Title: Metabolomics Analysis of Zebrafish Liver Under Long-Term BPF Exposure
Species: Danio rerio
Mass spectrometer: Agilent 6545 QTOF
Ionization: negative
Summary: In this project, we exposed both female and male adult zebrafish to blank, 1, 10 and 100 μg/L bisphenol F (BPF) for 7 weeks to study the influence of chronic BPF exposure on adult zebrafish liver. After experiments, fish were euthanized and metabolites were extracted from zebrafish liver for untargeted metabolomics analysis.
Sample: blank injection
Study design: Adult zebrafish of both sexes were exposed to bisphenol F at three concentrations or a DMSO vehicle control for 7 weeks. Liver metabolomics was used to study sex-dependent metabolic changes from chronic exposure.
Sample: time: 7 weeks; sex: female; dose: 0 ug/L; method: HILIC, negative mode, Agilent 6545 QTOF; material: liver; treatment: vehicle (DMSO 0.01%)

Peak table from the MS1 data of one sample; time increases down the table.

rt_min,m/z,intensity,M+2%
5.60,214.1,3.6e2,-
5.61,190.1,5.8e2,-
5.61,215.1,5.5e2,-
5.65,149.0,4.8e2,-
5.65,359.1,4.2e2,-
5.65,111.0,3.9e2,-
5.65,328.0,3.6e2,-
5.65,229.1,3.3e2,-
5.66,185.0,6.7e2,-
5.66,160.1,5.3e2,-
5.66,217.0,3.4e2,-
5.68,140.1,4.2e2,-
5.70,258.2,5.9e2,-
5.70,298.0,4.8e2,-
5.71,464.0,3.2e2,-
5.73,117.0,4.7e2,-
5.75,565.1,5.1e2,-
5.75,560.0,3.9e2,-
5.76,407.1,6.3e2,-
5.76,185.0,5.6e2,-
5.76,558.0,3.1e2,-
5.78,306.0,5.6e2,-
5.78,455.0,3.2e2,-
5.81,480.0,7.0e2,-
5.81,300.0,2.7e2,-
5.83,279.1,3.0e2,-
5.86,228.1,5.4e2,-
5.88,158.0,4.5e2,-
5.88,206.0,3.0e2,-
5.90,419.0,5.7e2,-
5.90,455.1,4.1e2,-
5.90,437.1,3.8e2,-
5.90,123.9,3.0e2,-
5.90,725.3,2.6e2,-
5.90,282.0,2.2e2,-
5.91,85.0,4.7e2,-
5.91,87.0,4.3e2,-
5.91,121.0,4.1e2,-
5.91,317.0,3.9e2,-
5.91,338.9,3.8e2,-
